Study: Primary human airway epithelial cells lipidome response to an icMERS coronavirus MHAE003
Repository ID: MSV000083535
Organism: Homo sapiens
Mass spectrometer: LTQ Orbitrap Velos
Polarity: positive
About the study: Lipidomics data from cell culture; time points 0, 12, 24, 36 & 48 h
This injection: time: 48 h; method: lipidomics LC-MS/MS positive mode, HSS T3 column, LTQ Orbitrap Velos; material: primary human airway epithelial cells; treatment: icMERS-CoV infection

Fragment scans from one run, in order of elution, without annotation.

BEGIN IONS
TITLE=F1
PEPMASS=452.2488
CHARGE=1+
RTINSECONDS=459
99.0606 5
113.1251 7
123.0959 3
388.4117 41
389.4006 100
406.3806 19
407.3879 33
433.4711 4
434.4349 25
435.4034 13
END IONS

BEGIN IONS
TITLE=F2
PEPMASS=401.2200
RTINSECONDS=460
129.1225 8
183.1178 5
265.2663 15
311.3046 22
329.2883 100
329.9402 9
365.3650 4
382.4583 4
383.4186 39
384.3907 5
END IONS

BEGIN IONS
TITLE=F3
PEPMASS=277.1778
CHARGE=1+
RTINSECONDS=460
123.0805 1
137.0959 2
149.0233 13
149.0597 10
231.1378 2
233.1507 2
245.1509 50
259.1323 3
259.2061 1
277.1749 100
END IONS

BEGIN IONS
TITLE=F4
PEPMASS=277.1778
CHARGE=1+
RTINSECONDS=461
155.0995 7
203.1082 20
205.1027 14
217.2228 13
219.2554 9
221.2519 11
235.2397 7
241.2566 9
245.3054 100
259.3019 73
END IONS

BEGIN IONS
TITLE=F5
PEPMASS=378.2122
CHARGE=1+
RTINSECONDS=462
97.0694 23
99.1034 32
111.0856 20
113.1357 31
123.1221 27
277.2894 26
332.3276 23
346.3269 27
360.4125 100
361.3850 34
END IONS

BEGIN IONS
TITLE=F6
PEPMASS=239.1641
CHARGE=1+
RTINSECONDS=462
137.0574 36
139.1618 17
140.1517 12
165.2042 17
181.1784 13
183.1812 12
193.1685 18
211.2467 28
222.2541 100
222.8781 13
END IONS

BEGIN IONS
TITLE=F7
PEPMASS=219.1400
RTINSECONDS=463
107.1279 10
113.1344 9
135.1269 8
149.1903 15
159.1072 9
161.2114 17
163.1818 14
177.1926 22
191.2292 19
201.2212 100
END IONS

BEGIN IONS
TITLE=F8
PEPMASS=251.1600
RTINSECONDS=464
123.0977 18
154.2020 10
167.1112 11
175.1254 8
191.2328 12
195.1632 15
205.2387 19
215.1580 10
233.2055 100
233.8375 11
END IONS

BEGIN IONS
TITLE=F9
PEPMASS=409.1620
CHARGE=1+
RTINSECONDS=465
123.1018 3
253.2545 4
305.3539 3
308.2873 100
309.3169 75
377.4511 6
390.3920 19
391.4431 43
392.3011 4
400.0984 4
END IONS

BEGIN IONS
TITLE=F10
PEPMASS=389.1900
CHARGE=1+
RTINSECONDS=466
105.0699 100
106.0733 48
107.0765 13
154.1938 7
194.0810 7
194.1915 7
195.1089 7
319.6549 7
359.8417 8
387.1787 8
END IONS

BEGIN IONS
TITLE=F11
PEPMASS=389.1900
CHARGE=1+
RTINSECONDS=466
105.1056 100
106.0991 63
107.1014 16
127.0341 15
128.1590 9
263.2220 9
264.2212 8
265.1968 19
282.2469 29
283.2202 29
END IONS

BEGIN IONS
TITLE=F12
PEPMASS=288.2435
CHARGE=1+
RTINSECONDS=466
123.1336 6
185.2296 4
216.2762 4
242.2978 6
252.2547 4
253.2940 12
256.2323 10
270.2675 45
271.2946 100
272.2597 9
END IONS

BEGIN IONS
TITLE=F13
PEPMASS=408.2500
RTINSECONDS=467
306.3263 3
308.3666 100
337.3280 5
363.4112 6
389.6660 3
390.3881 25
391.3685 5
END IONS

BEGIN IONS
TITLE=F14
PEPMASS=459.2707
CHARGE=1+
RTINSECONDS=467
281.1740 5
358.3628 4
387.2677 100
388.2856 13
397.4717 8
404.4312 4
415.3800 12
425.3228 12
442.5242 13
443.4155 13
END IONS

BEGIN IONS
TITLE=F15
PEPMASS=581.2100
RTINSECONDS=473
195.1615 100
295.3088 8
408.4874 16
504.6651 9
505.5491 11
521.6154 9
523.5070 19
549.5325 21
562.5967 10
563.5041 52
END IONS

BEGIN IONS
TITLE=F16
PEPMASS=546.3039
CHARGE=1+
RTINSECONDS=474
160.1410 13
170.1597 38
171.1914 100
376.3528 29
426.2473 12
483.3026 18
514.4517 11
517.6230 22
528.4933 16
529.4846 12
END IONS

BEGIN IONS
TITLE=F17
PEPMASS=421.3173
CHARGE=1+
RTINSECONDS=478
376.4977 71
377.4303 100
378.0922 12
END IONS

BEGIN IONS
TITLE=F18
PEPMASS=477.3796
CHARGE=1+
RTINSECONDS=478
364.4341 24
365.4174 5
376.4244 100
377.4091 71
378.4008 13
419.4898 3
432.4166 3
441.4798 3
459.4894 4
460.4320 4
END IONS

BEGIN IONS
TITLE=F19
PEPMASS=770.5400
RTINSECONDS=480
318.2539 26
544.3589 26
570.4008 31
688.9364 56
711.4901 37
734.9528 27
735.7822 26
738.6289 25
753.6813 100
761.4623 28
END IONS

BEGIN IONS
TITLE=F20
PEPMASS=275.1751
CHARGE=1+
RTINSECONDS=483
219.2253 100
220.0504 5
229.2617 5
233.2947 10
243.2953 2
257.2931 27
258.2729 4
END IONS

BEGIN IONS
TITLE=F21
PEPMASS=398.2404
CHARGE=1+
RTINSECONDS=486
187.1902 5
240.2920 6
310.3367 5
326.3262 13
338.3250 5
352.4033 16
371.1529 23
380.3782 100
381.4719 52
389.9767 16
END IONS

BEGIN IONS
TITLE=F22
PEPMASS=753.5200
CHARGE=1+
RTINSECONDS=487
106.9174 8
207.2299 7
221.7536 7
358.2474 10
376.2604 57
377.2626 100
378.2649 54
403.1341 7
406.6887 7
460.8227 7
END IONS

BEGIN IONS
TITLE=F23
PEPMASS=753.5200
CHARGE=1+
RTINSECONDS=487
376.4241 56
377.4075 100
378.3852 62
379.1118 4
END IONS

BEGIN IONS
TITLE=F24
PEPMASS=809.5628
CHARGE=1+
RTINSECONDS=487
376.4549 31
416.2713 26
433.3553 24
434.3014 100
537.5054 16
653.9003 11
711.8094 24
742.2832 18
765.3442 16
791.6541 26
END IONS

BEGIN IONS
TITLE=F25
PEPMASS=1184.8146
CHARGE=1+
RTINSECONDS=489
265.3296 100
507.9481 13
816.8765 31
916.7102 15
1049.5334 24
1080.4877 27
1118.2074 32
1120.3933 25
1123.9176 33
1166.4791 20
END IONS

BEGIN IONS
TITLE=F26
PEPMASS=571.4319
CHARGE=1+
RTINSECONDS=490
124.1235 29
195.1865 8
196.2397 100
196.8979 13
END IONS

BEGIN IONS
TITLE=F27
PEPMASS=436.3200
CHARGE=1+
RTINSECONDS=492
335.8891 3
373.4349 2
377.4371 100
391.4138 4
418.4632 11
419.4579 32
END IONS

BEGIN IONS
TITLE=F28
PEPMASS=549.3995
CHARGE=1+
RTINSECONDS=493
98.0964 11
156.1382 100
174.1487 37
376.2594 8
END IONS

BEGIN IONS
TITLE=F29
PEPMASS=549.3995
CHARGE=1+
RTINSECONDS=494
156.1900 13
174.1618 22
376.4126 61
530.7120 3
531.5448 100
532.3331 5
END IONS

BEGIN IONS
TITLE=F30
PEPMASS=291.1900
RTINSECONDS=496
149.1590 19
169.1647 12
209.1859 36
215.2605 5
217.2403 5
235.2547 9
255.3175 11
263.2237 14
273.2543 100
274.2892 30
END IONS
